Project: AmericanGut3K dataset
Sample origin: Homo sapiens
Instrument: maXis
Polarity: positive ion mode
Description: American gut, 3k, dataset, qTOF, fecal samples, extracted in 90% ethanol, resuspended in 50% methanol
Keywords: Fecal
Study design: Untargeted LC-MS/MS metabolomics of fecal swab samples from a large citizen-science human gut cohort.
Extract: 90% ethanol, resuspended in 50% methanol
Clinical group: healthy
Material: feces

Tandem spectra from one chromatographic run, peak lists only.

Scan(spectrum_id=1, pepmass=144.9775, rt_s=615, peak_list=[(84.1210, 50), (121.9645, 1000), (123.9617, 42), (131.9586, 248), (144.9799, 129)])

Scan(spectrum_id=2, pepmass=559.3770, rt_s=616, peak_list=[(194.9925, 34), (241.1077, 64), (251.2221, 57), (253.2639, 53), (411.2568, 38), (461.2194, 70), (470.3150, 45), (480.9563, 55), (515.2629, 43), (515.3336, 70), (516.3350, 45), (537.8715, 60), (556.3658, 117), (556.5543, 38), (557.2351, 34), (557.4082, 87), (559.3802, 1000)])

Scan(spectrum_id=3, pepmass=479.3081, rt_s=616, peak_list=[(98.9833, 1000), (142.9411, 217), (310.2403, 192)])

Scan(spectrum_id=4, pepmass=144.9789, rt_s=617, peak_list=[(86.0552, 53), (103.9527, 49), (121.9644, 1000), (131.9633, 208), (144.9805, 372)])

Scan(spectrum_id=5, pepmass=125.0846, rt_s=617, peak_list=[(83.0587, 704), (123.0865, 250), (125.0850, 1000)])

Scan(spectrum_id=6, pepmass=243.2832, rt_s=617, peak_list=[(85.1016, 1000)])

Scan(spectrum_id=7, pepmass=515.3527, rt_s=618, peak_list=[(90.9733, 55), (114.0929, 48), (256.2609, 40), (278.0511, 44), (300.8146, 34), (325.8382, 34), (432.9681, 84), (434.9616, 59), (445.9829, 63), (471.3456, 49), (479.0917, 30), (510.1218, 30), (512.5120, 124), (513.3896, 68), (515.3546, 1000)])

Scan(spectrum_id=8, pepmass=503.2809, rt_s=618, peak_list=[(157.0819, 55), (191.1692, 65), (280.2880, 43), (353.2243, 43), (357.1974, 48), (386.9621, 43), (400.2269, 53), (439.2776, 83), (457.2892, 65), (460.9716, 48), (500.5119, 43), (501.1946, 68), (501.2631, 45), (501.3075, 40), (501.3390, 141), (503.2835, 1000)])

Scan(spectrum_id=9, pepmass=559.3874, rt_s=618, peak_list=[(81.0305, 95), (140.0688, 66), (171.1353, 118), (181.0648, 92), (227.1996, 72), (319.2715, 62), (322.9691, 98), (344.0517, 52), (393.2083, 52), (457.2682, 203), (469.3104, 62), (474.8888, 69), (515.3170, 236), (516.3276, 82), (524.2458, 69), (530.3422, 98), (540.2639, 66), (541.5383, 92), (546.0034, 66), (556.3409, 59), (556.3688, 85), (556.4162, 193), (557.3863, 82), (557.8793, 72), (559.3844, 1000)])

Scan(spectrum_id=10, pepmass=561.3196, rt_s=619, peak_list=[(89.0543, 62), (124.0835, 50), (140.0520, 77), (158.9544, 43), (283.2753, 43), (295.1762, 39), (299.1547, 37), (310.3107, 41), (311.3141, 66), (419.0164, 52), (441.3195, 37), (457.0125, 52), (457.2773, 50), (458.2796, 43), (473.2605, 54), (479.3110, 33), (505.2307, 39), (514.3350, 46), (515.3201, 130), (516.3150, 135), (553.7831, 52), (555.9294, 54), (558.0394, 39), (558.4438, 72), (559.1086, 35), (559.3817, 880), (559.5144, 224), (561.3269, 1000)])

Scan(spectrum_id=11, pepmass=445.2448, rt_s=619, peak_list=[(107.9656, 48), (145.0817, 39), (341.1831, 27), (399.2408, 118), (443.1760, 32), (443.3008, 149), (443.3300, 136), (445.2396, 1000)])

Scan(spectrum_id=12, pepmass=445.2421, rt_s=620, peak_list=[(168.7938, 42), (273.8376, 42), (277.0645, 48), (283.2568, 60), (289.2864, 46), (297.2767, 42), (341.1988, 93), (342.1842, 40), (399.2226, 67), (399.2507, 61), (399.3160, 58), (400.2499, 42), (425.1238, 40), (443.2149, 38), (443.2594, 48), (443.2905, 155), (443.3335, 292), (445.2389, 1000)])

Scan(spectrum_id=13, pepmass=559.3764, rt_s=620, peak_list=[(124.0850, 60), (175.1245, 80), (195.0977, 111), (203.1244, 97), (257.1071, 80), (331.1627, 100), (342.7643, 54), (390.9994, 74), (403.1584, 74), (424.9198, 105), (436.2805, 85), (457.2792, 185), (473.2787, 46), (497.2401, 51), (514.1424, 60), (515.3111, 268), (516.3265, 122), (517.8176, 111), (557.2684, 54), (557.3695, 234), (557.7241, 46), (559.3837, 1000)])

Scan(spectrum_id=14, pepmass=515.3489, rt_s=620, peak_list=[(266.8343, 39), (295.1766, 47), (299.0497, 39), (404.9198, 43), (426.4079, 58), (449.0548, 39), (455.1959, 34), (469.3127, 34), (470.3117, 49), (492.8031, 60), (513.3278, 34), (515.3519, 1000)])

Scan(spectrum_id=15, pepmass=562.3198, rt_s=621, peak_list=[(109.0966, 67), (125.0187, 41), (174.9633, 117), (179.0501, 60), (254.0712, 80), (254.1140, 62), (282.2784, 46), (385.2132, 60), (399.2225, 39), (422.6949, 44), (427.7587, 48), (457.2763, 83), (469.3291, 55), (480.9971, 76), (513.3448, 53), (514.3419, 50), (515.3219, 181), (515.8331, 87), (516.3165, 37), (521.7631, 46), (558.9763, 44), (559.1108, 44), (559.3779, 1000), (559.5057, 241), (559.5609, 53), (560.3864, 346), (560.5205, 112)])

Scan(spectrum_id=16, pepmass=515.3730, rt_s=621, peak_list=[(252.9623, 1000), (301.2329, 943), (316.1768, 600), (334.2082, 943), (369.2178, 628), (471.0034, 457), (495.3750, 543), (512.4948, 514)])

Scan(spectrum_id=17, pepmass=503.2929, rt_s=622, peak_list=[(305.1624, 323), (323.2377, 613), (353.2126, 403), (414.1834, 420), (436.9829, 500), (448.3809, 355), (457.2818, 1000), (459.1656, 403), (500.9984, 435), (501.2933, 355), (501.3348, 258)])

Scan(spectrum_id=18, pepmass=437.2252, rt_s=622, peak_list=[(98.9825, 1000), (132.9862, 68), (157.1152, 71), (242.0563, 61), (267.1674, 102), (272.9345, 81), (368.9865, 68), (378.1886, 75), (394.9968, 88), (421.2479, 58), (435.2258, 54)])

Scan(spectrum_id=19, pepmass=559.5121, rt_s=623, peak_list=[(87.0433, 194), (158.9617, 120), (261.1672, 103), (284.2758, 143), (394.2221, 143), (399.2288, 166), (457.2686, 97), (515.2742, 97), (515.3118, 383), (520.1242, 91), (556.3646, 371), (556.4113, 143), (557.4016, 126), (557.8333, 109), (559.5151, 1000)])

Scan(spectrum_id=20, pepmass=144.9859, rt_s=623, peak_list=[(121.9281, 35), (121.9644, 1000), (131.9592, 113)])

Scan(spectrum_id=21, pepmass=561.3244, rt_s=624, peak_list=[(150.1487, 33), (218.9255, 36), (283.1524, 41), (308.2903, 40), (334.9320, 29), (359.2078, 25), (386.1177, 33), (399.2200, 33), (457.2765, 60), (473.2709, 70), (479.3026, 26), (507.2708, 29), (514.3974, 38), (515.3020, 73), (516.3200, 25), (516.8259, 45), (542.0687, 49), (557.4282, 36), (557.8790, 37), (559.3805, 1000), (559.5149, 505), (559.5777, 26), (559.6450, 29), (561.3271, 701)])

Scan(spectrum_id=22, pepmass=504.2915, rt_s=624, peak_list=[(142.0659, 351), (152.1444, 223), (197.1128, 287), (235.0447, 202), (266.9197, 298), (298.9713, 266), (299.9806, 277), (353.2315, 351), (398.6798, 170), (399.2156, 351), (411.2643, 213), (437.1970, 170), (457.2743, 606), (465.0041, 181), (501.3716, 341), (501.8920, 202), (502.3474, 457), (502.3989, 245), (504.2866, 1000)])

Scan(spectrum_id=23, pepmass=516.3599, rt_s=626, peak_list=[(202.0134, 209), (282.3016, 257), (429.2858, 238), (469.3087, 543), (471.3254, 229), (473.2809, 219), (479.3195, 209), (513.3259, 248), (516.3532, 1000)])

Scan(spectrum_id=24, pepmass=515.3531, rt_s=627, peak_list=[(228.2220, 52), (340.8397, 62), (349.2093, 52), (366.9631, 62), (377.2413, 52), (427.2755, 43), (442.3997, 47), (457.3398, 43), (469.3149, 50), (470.3182, 71), (473.0056, 43), (479.3179, 41), (495.8380, 50), (513.1963, 82), (513.2709, 39), (513.3392, 45), (513.5068, 58), (515.3533, 1000)])

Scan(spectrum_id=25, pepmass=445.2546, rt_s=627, peak_list=[(90.9735, 259), (154.0583, 250), (187.1055, 176), (285.1411, 232), (299.1499, 167), (341.1933, 732), (361.0338, 185), (376.9352, 185), (399.2333, 194), (400.2414, 250), (404.9689, 213), (443.2480, 167), (443.2984, 1000), (443.3478, 380)])

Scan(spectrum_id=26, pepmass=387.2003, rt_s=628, peak_list=[(184.8852, 43), (237.1124, 102), (271.1590, 83), (283.1411, 59), (341.1879, 174), (342.2202, 110), (385.0422, 51), (385.2491, 208), (387.1982, 1000)])

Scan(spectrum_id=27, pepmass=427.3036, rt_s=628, peak_list=[(147.0815, 68), (382.1800, 68), (386.9833, 62), (424.2095, 51), (427.3040, 1000)])

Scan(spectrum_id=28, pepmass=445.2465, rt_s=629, peak_list=[(107.9690, 341), (281.9595, 275), (293.0478, 220), (341.1851, 374), (347.2035, 385), (361.2244, 352), (375.3694, 319), (399.2086, 473), (399.2361, 1000), (400.2542, 418), (402.1089, 385), (439.4450, 374), (441.4753, 308), (443.1895, 297), (443.2988, 670), (443.3301, 385)])

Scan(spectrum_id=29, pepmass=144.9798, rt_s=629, peak_list=[(121.9641, 1000), (123.9673, 47), (131.9594, 383), (144.9816, 535)])

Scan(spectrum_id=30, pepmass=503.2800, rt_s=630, peak_list=[(87.0461, 29), (166.0531, 25), (316.9250, 30), (342.1969, 50), (343.1633, 37), (364.3238, 36), (399.2334, 23), (411.2722, 91), (412.2645, 22), (435.1588, 25), (437.1894, 26), (446.2410, 25), (457.2789, 116), (458.2302, 72), (458.2746, 28), (460.3485, 28), (465.0047, 30), (500.3967, 33), (501.3771, 110), (503.2810, 1000)])

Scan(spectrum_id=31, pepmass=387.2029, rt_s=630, peak_list=[(80.9478, 372), (114.1251, 397), (119.0830, 385), (252.8733, 269), (283.1544, 321), (285.2941, 462), (303.1197, 218), (319.3607, 731), (341.1894, 769), (342.1978, 385), (385.2588, 1000)])
